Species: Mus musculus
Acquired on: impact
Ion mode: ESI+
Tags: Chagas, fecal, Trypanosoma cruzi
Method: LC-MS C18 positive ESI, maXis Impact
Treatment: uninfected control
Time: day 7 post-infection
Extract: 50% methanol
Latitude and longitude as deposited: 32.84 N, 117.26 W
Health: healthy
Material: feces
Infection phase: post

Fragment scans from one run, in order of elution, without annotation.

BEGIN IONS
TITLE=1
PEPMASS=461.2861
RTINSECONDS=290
389.253 999
390.257 225
END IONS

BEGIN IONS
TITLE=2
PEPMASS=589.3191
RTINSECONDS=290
464.220 999
465.226 921
466.232 354
421.238 213
348.209 198
406.214 167
392.199 124
346.194 85
447.217 76
467.236 69
422.241 62
299.141 58
405.207 56
349.213 55
333.187 47
407.217 41
END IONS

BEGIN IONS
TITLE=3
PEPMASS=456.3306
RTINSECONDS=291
389.253 999
131.074 915
103.080 207
132.078 71
189.116 53
117.095 44
END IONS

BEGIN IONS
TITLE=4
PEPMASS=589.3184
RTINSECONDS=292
464.220 999
465.226 898
466.233 445
348.209 231
421.239 218
343.168 182
406.214 179
392.199 143
346.193 119
299.142 97
467.238 95
447.217 77
422.242 72
405.205 72
333.186 68
349.213 58
407.218 53
393.203 47
301.157 41
END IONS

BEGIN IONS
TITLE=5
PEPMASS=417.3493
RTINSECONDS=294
381.319 999
399.328 949
302.145 739
159.121 508
145.104 474
133.105 375
161.136 368
147.120 362
213.169 358
255.213 326
382.321 304
199.151 301
173.136 296
135.120 295
171.121 274
109.104 269
400.332 268
121.106 264
132.014 237
241.197 232
95.090 221
227.182 215
END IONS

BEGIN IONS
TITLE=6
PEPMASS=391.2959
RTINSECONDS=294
353.252 999
355.265 705
145.105 610
147.122 594
133.105 549
161.137 545
211.152 535
107.090 444
131.089 425
159.121 398
119.089 387
371.262 357
261.186 346
121.105 338
247.171 319
105.074 318
157.105 305
199.151 305
232.174 299
245.157 290
171.121 286
95.090 283
END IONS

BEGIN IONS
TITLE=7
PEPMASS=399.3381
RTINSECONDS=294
381.318 999
213.166 386
382.322 338
145.105 329
159.122 306
133.105 268
147.120 257
227.183 256
199.151 212
119.091 202
157.106 190
255.214 190
107.089 176
109.105 175
241.198 172
131.090 166
173.137 153
201.168 136
105.075 135
161.136 131
239.183 128
185.136 127
END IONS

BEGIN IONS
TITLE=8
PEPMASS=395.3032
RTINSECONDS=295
377.283 999
330.246 858
359.272 630
163.079 547
147.084 506
245.194 490
273.189 483
175.079 422
360.260 397
161.100 363
175.116 342
151.079 332
227.182 317
203.110 298
70.070 271
255.179 260
135.085 239
109.106 226
145.106 225
157.105 218
129.074 214
378.287 207
END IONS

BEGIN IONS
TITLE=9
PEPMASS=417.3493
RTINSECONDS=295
381.318 999
399.329 490
213.167 471
159.120 464
255.214 419
147.120 400
199.152 358
133.105 326
109.106 320
145.106 292
253.199 283
173.135 264
382.321 256
161.137 254
157.105 251
171.120 251
107.090 249
400.330 240
135.121 238
227.182 233
241.197 209
187.152 209
END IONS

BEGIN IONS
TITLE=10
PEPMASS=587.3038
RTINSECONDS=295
463.211 999
462.205 983
464.218 715
343.168 516
465.224 383
404.199 235
419.223 174
360.210 160
466.232 157
390.182 153
344.178 123
346.192 121
421.235 74
348.210 74
403.192 66
445.201 65
420.228 61
406.215 60
331.171 55
297.127 53
299.143 50
361.215 47
END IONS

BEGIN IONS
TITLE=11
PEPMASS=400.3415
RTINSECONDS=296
381.318 999
159.120 471
382.317 390
147.120 359
213.168 350
145.104 337
109.106 328
227.182 320
105.074 309
255.214 306
133.103 292
199.151 283
107.089 274
119.090 268
173.137 256
95.090 249
157.104 208
149.137 205
161.137 198
171.120 183
121.105 170
143.088 165
END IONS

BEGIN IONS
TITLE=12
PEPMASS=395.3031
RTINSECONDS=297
377.282 999
330.244 911
359.272 829
147.085 583
245.192 548
360.259 518
163.080 510
273.189 509
175.079 457
151.079 451
175.115 371
70.071 329
227.183 317
255.177 290
161.100 262
81.075 244
185.099 223
123.121 222
171.120 220
203.111 212
378.285 208
135.084 200
END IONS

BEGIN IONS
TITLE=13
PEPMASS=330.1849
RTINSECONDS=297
225.134 999
208.173 341
139.025 126
226.137 125
226.184 109
141.130 96
209.158 83
270.154 56
227.131 49
266.161 48
244.140 46
161.136 42
END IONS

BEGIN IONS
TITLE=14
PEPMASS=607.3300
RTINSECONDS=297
166.090 999
291.173 354
148.079 336
273.163 204
167.093 108
482.230 93
292.176 65
357.147 60
149.084 40
END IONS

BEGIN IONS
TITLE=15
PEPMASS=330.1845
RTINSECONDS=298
225.134 999
208.173 404
141.132 173
139.025 156
226.137 145
226.184 77
198.136 73
209.160 64
96.049 60
270.154 56
244.140 50
88.045 45
133.105 42
123.119 41
END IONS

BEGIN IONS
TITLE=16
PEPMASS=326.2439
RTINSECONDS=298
324.235 999
86.101 565
133.105 382
132.106 328
149.136 239
135.121 200
107.089 192
159.120 191
177.131 144
151.116 129
131.090 109
93.074 107
91.058 95
135.085 92
117.074 92
105.073 88
153.131 71
225.134 66
83.054 59
81.075 58
119.090 52
95.090 48
END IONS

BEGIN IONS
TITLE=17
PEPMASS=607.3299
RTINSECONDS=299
166.090 999
291.173 338
148.079 335
273.163 194
167.094 114
482.230 93
292.178 76
180.106 74
359.162 63
357.146 62
301.158 49
347.162 44
END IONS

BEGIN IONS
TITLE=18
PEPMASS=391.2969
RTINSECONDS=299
355.265 999
159.121 593
161.136 322
147.120 307
135.121 256
356.269 228
173.137 210
133.105 197
145.105 192
199.152 176
213.167 171
119.090 147
149.137 146
195.142 146
337.256 144
121.105 126
177.131 120
105.074 114
109.105 114
107.090 113
373.276 108
185.136 107
END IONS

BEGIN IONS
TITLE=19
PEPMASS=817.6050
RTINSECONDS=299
355.266 999
373.276 648
356.269 275
374.280 188
337.255 96
159.121 46
END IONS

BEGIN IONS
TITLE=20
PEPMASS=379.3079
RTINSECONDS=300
361.287 999
344.261 958
273.188 410
147.084 389
245.193 380
163.079 369
175.079 316
151.079 289
175.115 239
161.100 195
203.110 191
255.178 186
362.290 176
227.183 175
345.264 174
185.099 139
135.084 136
290.215 135
189.095 124
129.074 121
81.074 118
123.120 116
END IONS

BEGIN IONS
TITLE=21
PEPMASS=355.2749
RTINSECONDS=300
159.121 999
213.167 449
161.136 446
147.120 434
145.105 421
133.105 402
199.152 361
135.121 345
173.136 333
105.074 310
131.089 294
157.105 278
107.090 266
121.105 260
185.136 241
119.089 234
215.183 210
187.151 204
337.253 201
227.182 192
81.075 188
175.150 182
END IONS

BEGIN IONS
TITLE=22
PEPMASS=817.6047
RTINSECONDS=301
355.265 999
373.276 643
356.269 276
374.279 181
337.255 106
159.121 47
353.250 47
END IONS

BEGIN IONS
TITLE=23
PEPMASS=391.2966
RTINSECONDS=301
355.265 999
159.121 603
147.120 342
161.136 337
133.105 258
356.270 251
173.136 246
337.255 241
135.120 225
145.105 211
213.167 195
199.151 195
195.140 180
177.131 179
149.136 167
121.105 164
119.089 143
185.135 140
175.151 138
105.074 133
107.090 133
109.105 131
END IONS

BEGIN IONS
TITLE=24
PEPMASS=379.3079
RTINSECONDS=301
344.261 999
361.288 979
147.085 474
163.079 415
273.188 413
245.194 402
175.079 369
151.079 295
175.115 264
255.178 240
161.100 229
203.110 204
227.183 196
345.264 195
185.100 178
362.289 175
135.085 167
157.105 160
129.074 156
189.094 150
81.075 149
123.121 144
END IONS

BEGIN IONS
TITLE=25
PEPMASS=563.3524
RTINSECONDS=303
438.324 999
126.026 408
439.327 308
277.219 289
437.339 175
85.033 162
144.106 156
135.120 110
121.105 93
379.250 87
402.234 76
384.224 74
278.222 65
361.240 65
259.208 54
149.136 43
440.329 43
162.115 43
END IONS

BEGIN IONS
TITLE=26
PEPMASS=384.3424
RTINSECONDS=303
348.292 999
365.319 472
349.296 278
366.322 140
72.086 132
95.090 61
330.282 57
135.121 43
147.119 42
121.105 42
109.106 40
END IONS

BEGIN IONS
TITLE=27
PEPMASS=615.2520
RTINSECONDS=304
437.173 999
420.147 844
378.099 515
137.064 388
421.151 298
438.175 262
177.058 129
366.098 89
379.101 85
419.163 66
323.236 63
72.086 60
250.147 60
613.361 58
400.332 58
422.153 56
351.084 55
382.320 54
309.181 50
138.070 49
439.184 48
462.267 45
END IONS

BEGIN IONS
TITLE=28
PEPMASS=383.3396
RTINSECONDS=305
348.292 999
365.319 477
349.295 196
72.087 165
366.322 90
95.089 80
81.075 56
133.104 56
135.121 53
98.064 51
93.075 50
107.090 49
330.284 48
119.090 47
109.105 45
END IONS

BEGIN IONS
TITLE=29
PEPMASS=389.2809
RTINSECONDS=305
353.250 999
335.240 619
355.265 612
159.121 599
133.105 359
157.105 348
145.104 311
371.261 297
245.157 286
199.151 280
161.136 272
317.230 251
147.120 244
185.135 236
227.146 232
193.125 232
135.121 227
183.120 217
197.134 214
95.090 213
209.137 210
105.074 200
END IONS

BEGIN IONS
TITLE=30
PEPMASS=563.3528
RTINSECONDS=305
438.325 999
126.026 481
277.219 310
439.329 288
121.105 173
144.106 153
85.033 152
437.339 151
411.293 108
135.122 83
379.254 79
561.337 78
147.120 77
278.223 73
361.239 66
402.231 66
384.224 62
440.329 62
259.208 61
162.115 58
133.104 54
149.137 50
END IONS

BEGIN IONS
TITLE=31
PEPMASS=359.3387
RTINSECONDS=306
324.293 999
341.320 353
325.297 167
72.086 104
306.282 92
95.090 81
342.318 73
109.104 53
123.121 47
END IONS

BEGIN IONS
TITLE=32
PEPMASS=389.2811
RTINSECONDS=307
355.268 999
353.251 938
159.121 784
147.120 512
135.120 432
335.238 380
133.105 375
371.260 371
157.105 349
145.104 333
199.150 332
373.277 280
161.136 275
185.136 273
337.255 247
195.140 245
173.135 242
95.090 238
121.104 238
107.089 237
105.074 236
119.090 235
END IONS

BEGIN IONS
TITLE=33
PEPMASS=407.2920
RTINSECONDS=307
353.249 999
213.167 543
371.260 522
325.255 326
199.152 307
354.255 289
335.240 285
159.120 283
243.139 277
147.121 275
197.136 241
307.245 239
231.177 206
133.106 191
145.104 185
161.137 178
227.145 161
157.104 150
245.157 144
171.121 142
313.220 138
372.266 127
END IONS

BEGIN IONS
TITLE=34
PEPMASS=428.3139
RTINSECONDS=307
85.033 999
249.188 950
121.105 563
144.105 499
133.105 457
213.168 453
147.120 435
145.106 391
137.099 390
231.176 361
149.100 296
135.120 295
159.120 258
107.090 249
351.218 240
185.135 233
250.192 218
109.104 218
131.089 218
203.183 209
157.104 205
151.116 193
END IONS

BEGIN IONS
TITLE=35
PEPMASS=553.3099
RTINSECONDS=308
85.033 999
331.193 662
144.106 599
130.090 566
274.113 341
131.090 292
122.031 286
145.106 253
187.152 250
201.167 213
183.068 209
332.196 174
117.074 170
243.148 169
105.074 169
119.089 166
392.281 164
164.040 163
424.252 162
376.252 162
133.105 135
91.059 127
END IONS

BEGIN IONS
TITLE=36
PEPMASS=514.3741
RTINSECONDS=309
131.074 999
447.296 459
259.184 219
103.080 159
132.078 71
287.179 68
175.135 64
117.096 58
189.116 56
112.116 42
END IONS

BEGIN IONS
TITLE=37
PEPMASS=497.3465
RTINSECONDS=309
131.074 999
149.100 541
189.130 242
103.080 210
175.115 77
447.247 76
132.077 73
466.319 67
117.094 59
150.102 50
203.147 49
190.133 47
465.256 45
305.216 40
END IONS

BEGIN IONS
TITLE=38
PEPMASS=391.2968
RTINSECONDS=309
355.266 999
159.121 733
133.105 332
337.255 277
147.121 267
356.269 247
161.136 244
145.105 243
135.121 223
105.074 219
173.136 208
199.152 208
373.275 184
213.167 181
107.090 141
95.090 132
195.141 129
131.089 128
121.105 126
149.136 119
119.089 115
185.136 114
END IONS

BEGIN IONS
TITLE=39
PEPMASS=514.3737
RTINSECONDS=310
131.074 999
447.294 552
259.183 486
103.080 179
287.178 160
112.116 128
132.077 90
146.100 85
189.115 70
260.186 67
117.095 58
END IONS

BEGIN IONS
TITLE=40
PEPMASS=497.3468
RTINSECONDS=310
131.074 999
149.100 288
103.079 239
189.129 176
132.079 86
117.096 54
END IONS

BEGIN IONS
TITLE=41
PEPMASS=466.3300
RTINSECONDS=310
447.242 999
305.214 387
355.265 294
123.048 281
429.234 249
448.245 240
85.033 199
159.121 171
446.282 171
437.275 132
306.216 101
277.220 89
446.782 88
173.137 84
410.260 80
95.090 78
144.105 77
161.137 76
147.120 72
195.142 68
373.274 64
407.250 64
END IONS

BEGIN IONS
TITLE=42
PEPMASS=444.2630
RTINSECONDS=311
138.095 999
251.178 406
122.064 211
140.111 169
207.152 152
139.099 138
252.180 95
235.146 91
279.174 82
124.079 72
130.054 54
400.226 51
120.084 51
216.080 44
148.064 43
END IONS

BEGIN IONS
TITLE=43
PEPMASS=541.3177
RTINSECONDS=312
251.179 999
279.173 547
138.095 535
426.240 208
116.075 187
263.142 184
252.181 176
120.085 148
207.151 144
235.147 103
280.176 94
140.111 85
122.064 73
427.244 72
398.245 69
139.098 60
131.075 56
382.215 45
END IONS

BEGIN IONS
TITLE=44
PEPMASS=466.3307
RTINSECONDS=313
305.214 999
123.048 991
85.034 551
277.220 267
407.246 252
306.218 223
144.106 160
124.052 109
447.244 93
137.063 66
145.106 66
408.250 64
149.065 58
163.078 56
159.121 55
278.225 55
86.036 50
323.224 46
161.135 43
177.094 40
END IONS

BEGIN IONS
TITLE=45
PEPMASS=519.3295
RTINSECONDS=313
447.295 999
448.298 246
517.352 122
END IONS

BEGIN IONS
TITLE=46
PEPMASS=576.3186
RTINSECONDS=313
144.070 999
186.080 833
138.059 598
204.090 516
126.059 465
168.069 221
127.044 89
145.075 87
139.062 81
187.080 71
84.050 64
98.064 59
127.062 56
205.095 50
96.049 49
END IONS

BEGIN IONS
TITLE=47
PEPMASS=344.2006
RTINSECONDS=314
239.149 999
222.188 403
240.152 127
240.199 115
155.147 110
139.026 106
223.173 69
280.176 55
95.089 53
212.151 43
88.044 43
284.170 42
END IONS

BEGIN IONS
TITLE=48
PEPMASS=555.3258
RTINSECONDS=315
130.054 999
189.167 828
333.208 712
144.106 704
119.090 478
85.033 465
133.105 369
164.041 324
122.032 311
130.091 248
105.074 226
160.047 209
394.298 206
243.150 201
426.270 191
334.211 160
183.069 156
91.059 152
331.085 145
203.182 135
162.026 135
190.170 130
END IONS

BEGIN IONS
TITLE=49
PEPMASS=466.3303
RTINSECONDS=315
305.214 999
123.047 800
85.033 467
277.220 268
407.245 256
306.217 177
147.121 146
159.120 116
144.104 113
124.053 109
408.247 109
145.105 107
95.090 101
173.138 88
135.120 85
447.240 81
107.090 80
133.107 79
121.106 77
163.080 71
278.220 71
255.212 66
END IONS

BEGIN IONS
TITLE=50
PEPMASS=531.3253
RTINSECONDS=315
130.053 999
309.209 562
286.184 423
529.331 401
465.256 332
85.032 284
310.212 258
122.030 253
408.115 247
310.180 225
207.176 211
395.337 206
162.027 203
144.106 201
256.157 192
164.042 186
407.111 168
109.106 155
328.197 144
244.174 141
311.190 141
370.293 134
END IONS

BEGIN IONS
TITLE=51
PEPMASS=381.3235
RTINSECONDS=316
346.276 999
363.303 814
151.079 606
163.079 559
275.203 359
292.229 284
135.084 215
247.208 206
257.192 205
347.280 200
175.115 185
364.306 181
165.094 124
72.086 116
149.100 115
229.199 102
177.094 101
164.079 95
348.291 90
147.083 89
105.073 83
123.084 83
END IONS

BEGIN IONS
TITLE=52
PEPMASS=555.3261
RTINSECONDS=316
130.054 999
189.167 885
85.033 553
333.208 548
144.105 502
133.105 362
164.042 361
119.090 326
122.030 303
105.074 300
130.089 234
147.122 197
160.045 194
553.295 180
162.025 176
243.149 174
426.267 171
203.182 150
394.299 148
91.059 142
183.067 140
137.063 135
END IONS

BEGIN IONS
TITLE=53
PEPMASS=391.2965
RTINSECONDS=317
197.135 999
355.265 911
159.120 772
353.249 495
371.261 434
145.104 431
133.104 339
147.121 328
337.258 296
199.151 295
215.145 288
161.134 282
157.103 275
135.120 260
107.089 255
95.090 252
356.271 232
373.274 225
119.088 210
105.073 204
195.142 199
213.167 195
END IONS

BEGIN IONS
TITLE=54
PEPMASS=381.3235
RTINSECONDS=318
346.276 999
363.302 976
151.079 561
163.078 536
275.204 404
292.230 301
364.306 214
135.084 210
347.280 175
247.211 163
175.115 128
149.100 122
276.208 105
257.192 104
165.095 101
177.094 101
173.099 89
147.084 83
72.086 80
229.198 77
187.115 73
163.116 72
END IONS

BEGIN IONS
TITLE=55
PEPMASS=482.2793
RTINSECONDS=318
176.110 999
289.194 906
188.147 468
158.100 397
245.167 251
86.101 238
169.137 199
335.191 179
290.197 170
160.079 148
353.203 135
162.117 132
317.186 130
279.172 120
132.085 115
177.113 112
120.087 74
241.159 68
166.089 62
203.120 58
273.164 57
126.131 56
END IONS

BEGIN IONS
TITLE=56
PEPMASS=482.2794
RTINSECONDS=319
176.110 999
289.192 790
241.157 595
335.192 466
188.148 439
162.116 350
158.101 346
353.204 325
245.167 264
169.174 255
75.032 246
169.137 233
128.074 218
317.184 198
418.298 160
177.113 150
160.080 149
130.089 145
147.122 142
290.198 141
84.085 135
187.152 135
END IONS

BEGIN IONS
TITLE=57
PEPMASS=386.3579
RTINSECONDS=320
350.307 999
367.334 484
351.310 277
368.337 174
72.086 106
353.249 104
332.298 94
95.090 89
371.261 71
135.120 65
121.105 63
159.121 61
147.121 57
157.104 49
107.090 44
335.240 43
352.316 42
145.104 40
END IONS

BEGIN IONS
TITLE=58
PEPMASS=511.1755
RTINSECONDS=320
331.083 999
332.088 240
137.064 205
149.099 127
509.312 122
165.058 81
315.053 76
347.262 75
316.060 73
161.138 59
131.075 50
370.244 50
182.085 48
189.133 46
135.119 43
109.105 40
END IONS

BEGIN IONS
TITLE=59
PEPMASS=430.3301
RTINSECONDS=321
85.033 999
287.224 691
325.240 339
223.209 234
144.105 228
355.266 196
147.121 150
205.197 137
149.136 136
356.268 131
353.237 129
413.304 123
121.105 121
288.229 115
269.213 113
133.106 107
135.121 101
109.107 99
145.106 96
107.090 94
153.131 92
326.243 89
END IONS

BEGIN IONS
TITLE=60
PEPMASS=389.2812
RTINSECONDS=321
355.265 999
147.120 532
161.136 460
133.105 317
159.120 312
213.167 299
353.250 284
145.105 255
207.141 255
107.089 215
231.178 211
247.172 211
119.089 181
105.074 175
157.105 169
135.120 162
121.105 161
211.152 160
373.277 156
173.136 151
199.152 145
356.268 142
END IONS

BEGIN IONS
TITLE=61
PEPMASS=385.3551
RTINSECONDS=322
350.307 999
367.334 573
351.311 234
368.333 143
121.106 128
72.085 99
95.090 77
159.121 75
332.298 72
157.104 70
93.075 69
135.119 67
383.244 64
147.119 61
149.136 60
105.074 57
131.089 57
109.103 56
353.250 53
161.136 52
175.116 52
119.088 49
END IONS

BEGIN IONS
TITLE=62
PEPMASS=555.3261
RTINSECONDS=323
333.208 999
85.033 814
130.090 541
144.106 515
189.167 320
274.114 266
122.031 260
183.069 242
203.183 237
334.212 217
119.089 217
133.105 212
164.041 188
394.298 183
378.266 168
243.149 163
231.178 159
426.268 156
105.074 128
130.054 110
148.100 109
157.053 91
END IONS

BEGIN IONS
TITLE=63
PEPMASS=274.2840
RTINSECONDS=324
256.267 999
106.090 596
88.080 369
257.270 216
230.251 185
102.096 156
70.071 135
149.099 131
212.243 116
107.091 93
133.105 63
91.059 52
159.122 52
71.092 48
105.071 42
214.032 42
89.080 41
END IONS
